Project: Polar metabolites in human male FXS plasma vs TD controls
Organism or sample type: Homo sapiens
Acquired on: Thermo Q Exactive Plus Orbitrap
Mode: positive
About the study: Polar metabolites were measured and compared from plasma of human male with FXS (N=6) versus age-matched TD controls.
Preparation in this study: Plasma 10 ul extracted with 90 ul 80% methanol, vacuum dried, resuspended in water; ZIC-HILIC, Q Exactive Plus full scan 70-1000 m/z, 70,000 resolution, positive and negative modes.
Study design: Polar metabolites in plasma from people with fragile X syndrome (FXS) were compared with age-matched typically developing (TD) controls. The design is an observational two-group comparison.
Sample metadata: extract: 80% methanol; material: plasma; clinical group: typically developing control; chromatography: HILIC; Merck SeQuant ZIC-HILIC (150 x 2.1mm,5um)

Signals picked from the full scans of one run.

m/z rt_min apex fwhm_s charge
138.091 4.19 6.2e4 17 -
177.113 4.19 5.7e4 19 -
99.056 4.21 1.7e5 209 -
159.076 4.21 1.3e5 185 -
170.064 4.21 1.2e5 30 -
118.082 4.21 1.1e5 27 -
182.048 4.21 1.1e5 20 -
144.113 4.21 1.0e5 118 -
104.103 4.21 9.6e4 23 -
149.128 4.21 8.5e4 95 -
163.111 4.21 6.9e4 27 -
355.367 4.21 6.8e4 29 -
762.591 4.21 6.5e4 9 -
106.053 4.21 6.2e4 20 -
104.118 4.24 5.1e5 27 -
244.097 4.24 1.4e5 20 -
209.091 4.24 9.2e4 29 -
284.196 4.24 8.2e4 20 -
178.098 4.24 7.0e4 14 -
184.133 4.24 5.7e4 14 -
256.117 4.26 6.3e5 22 -
276.180 4.26 1.5e5 24 -
137.082 4.26 1.4e5 72 -
343.189 4.26 8.0e4 14 -
147.055 4.26 7.3e4 22 -
208.133 4.26 7.2e4 20 -
196.133 4.26 6.8e4 9 -
212.084 4.26 6.2e4 17 -
257.113 4.28 2.7e5 20 -
158.081 4.28 2.5e5 132 -
191.048 4.28 2.3e5 22 -
160.133 4.28 2.3e5 19 -
158.129 4.28 2.1e5 112 -
140.070 4.28 1.2e5 30 -
305.086 4.28 1.1e5 22 -
139.106 4.28 8.4e4 33 -
104.111 4.28 8.1e4 10 -
132.065 4.31 2.2e5 19 -
197.128 4.31 1.3e5 114 -
184.108 4.31 9.9e4 123 -
211.144 4.31 7.8e4 16 -
250.987 4.31 7.1e4 24 -
187.116 4.31 6.8e4 13 -
168.102 4.31 6.4e4 17 -
193.154 4.31 6.2e4 13 -
165.066 4.31 5.4e4 10 -
108.081 4.31 5.3e4 10 -
236.114 4.31 5.0e4 11 -
109.076 4.33 2.4e5 147 -
182.081 4.33 1.6e5 59 -
278.247 4.33 1.2e5 89 -
257.121 4.33 1.0e5 19 -
179.081 4.33 9.1e4 123 -
258.108 4.33 8.6e4 19 -
162.076 4.33 8.4e4 47 -
116.090 4.33 8.1e4 24 -
161.071 4.33 8.0e4 29 -
91.095 4.33 5.0e4 11 -
200.092 4.35 4.6e5 19 -
250.093 4.35 3.6e5 34 -
112.051 4.35 3.5e5 22 -
149.071 4.35 2.6e5 195 -
232.040 4.35 2.4e5 16 -
194.092 4.35 1.7e5 165 -
178.133 4.35 1.2e5 10 -
178.072 4.35 1.0e5 30 -
327.068 4.35 9.5e4 19 -
216.066 4.35 8.0e4 9 -
182.092 4.35 7.7e4 30 -
237.123 4.35 7.0e4 22 -
259.190 4.35 5.7e4 13 -
206.128 4.35 5.3e4 23 -
189.123 4.38 2.0e5 143 -
195.105 4.38 1.6e5 125 -
182.084 4.38 8.6e4 89 -
146.165 4.38 7.8e4 70 -
236.073 4.38 6.7e4 46 -
232.083 4.38 5.1e4 14 -
136.056 4.38 5.1e4 16 -
175.098 4.38 4.8e4 10 -
169.133 4.40 6.3e4 14 -
242.099 4.43 2.8e5 11 -
114.103 4.43 1.5e5 43 -
118.091 4.43 1.1e5 14 -
141.121 4.43 9.8e4 93 -
156.065 4.43 8.6e4 20 -
202.107 4.45 2.0e5 33 -
271.092 4.45 1.3e5 13 -
119.086 4.45 1.0e5 16 -
119.118 4.45 7.6e4 10 -
128.107 4.45 7.5e4 11 -
175.086 4.45 6.0e4 11 -
176.070 4.47 2.5e5 11 -
164.092 4.47 1.7e5 26 -
184.097 4.47 9.9e4 30 -
127.050 4.47 9.0e4 93 -
277.154 4.47 7.6e4 14 -
164.118 4.47 7.6e4 11 -
111.044 4.47 7.2e4 20 -
223.165 4.47 6.7e4 30 -
143.154 4.50 3.6e5 26 -
310.128 4.50 1.5e5 29 -
170.096 4.50 1.0e5 97 -
120.091 4.50 9.0e4 27 -
230.102 4.50 9.0e4 34 -
245.149 4.50 7.8e4 14 -
161.096 4.50 7.6e4 29 -
134.071 4.50 5.7e4 7 -
154.072 4.50 5.3e4 11 -
145.097 4.52 4.4e5 37 -
353.116 4.52 4.1e5 26 -
130.065 4.52 1.1e5 16 -
129.055 4.52 1.1e5 27 -
186.076 4.52 9.6e4 23 -
214.143 4.52 8.8e4 27 -
416.372 4.52 7.8e4 50 -
184.181 4.52 6.4e4 14 -
198.087 4.55 4.4e5 19 -
171.076 4.57 3.4e5 36 -
168.113 4.57 1.4e5 21 -
97.992 4.57 1.3e5 90 -
200.237 4.57 1.1e5 63 -
219.134 4.57 9.9e4 26 -
166.134 4.57 9.2e4 14 -
205.082 4.59 4.4e5 13 -
114.058 4.59 4.4e5 19 -
188.055 4.59 3.4e5 21 -
114.051 4.59 3.4e5 16 -
210.133 4.59 2.5e5 19 -
296.149 4.59 1.9e5 26 -
182.165 4.59 1.1e5 24 -
82.066 4.59 8.5e4 24 -
228.122 4.62 4.9e5 17 -
260.149 4.62 4.0e5 14 -
146.117 4.62 3.1e5 31 -
155.092 4.62 2.5e5 14 -
193.097 4.62 2.4e5 11 -
211.107 4.62 1.9e5 189 -
101.071 4.62 1.8e5 77 -
212.100 4.62 1.2e5 7 -
144.138 4.62 9.2e4 13 -
222.111 4.62 9.1e4 10 -
258.169 4.64 3.4e5 13 -
99.043 4.64 1.3e5 14 -
354.119 4.64 1.3e5 19 -
249.107 4.66 5.9e5 14 -
86.072 4.66 5.0e5 16 -
289.046 4.66 2.8e5 14 -
230.140 4.66 2.5e5 233 -
158.030 4.66 1.6e5 10 -
128.126 4.66 1.6e5 23 -
197.092 4.66 1.1e5 10 -
114.661 4.66 8.4e4 10 -
252.144 4.66 7.7e4 29 -
281.127 4.69 3.3e5 19 -
105.045 4.69 1.6e5 193 -
85.029 4.69 1.3e5 20 -
227.137 4.71 1.8e5 20 -
114.027 4.74 4.7e5 16 -
114.076 4.74 3.6e5 17 -
704.577 4.74 1.4e5 27 -
154.053 4.76 1.3e5 13 -
187.144 4.76 1.3e5 31 -
179.081 4.76 1.1e5 34 -
227.102 4.76 1.1e5 13 -
72.045 4.76 9.5e4 26 -
247.166 4.78 5.6e5 154 1
345.086 4.78 4.9e5 20 -
325.153 4.78 4.2e5 26 -
309.126 4.78 2.7e5 33 -
175.144 4.78 2.2e5 40 -
84.045 4.78 1.8e5 43 -
239.149 4.78 1.4e5 26 -
131.162 4.78 1.4e5 186 -
163.098 4.78 1.4e5 127 -
179.118 4.78 1.4e5 43 -
146.137 4.78 1.2e5 39 -
208.108 4.78 8.9e4 165 -
91.055 4.81 6.5e5 24 -
181.053 4.81 4.8e5 16 -
192.069 4.81 3.4e5 14 -
99.092 4.81 2.7e5 91 -
261.217 4.81 2.6e5 11 -
192.102 4.81 2.6e5 30 -
155.081 4.81 2.5e5 170 -
158.128 4.81 2.1e5 7 -
182.129 4.81 1.6e5 66 -
170.064 4.81 1.1e5 34 -
148.087 4.81 1.1e5 53 -
167.118 4.81 1.0e5 68 -
271.201 4.81 8.7e4 6 -
190.086 4.83 3.9e5 14 -
170.092 4.83 1.6e5 16 -
298.114 4.83 1.2e5 13 -
228.134 4.83 9.3e4 29 -
213.094 4.83 7.9e4 20 -
146.081 4.85 6.5e5 37 -
196.073 4.85 5.8e5 13 -
98.072 4.85 5.2e5 169 -
131.049 4.85 4.3e5 13 -
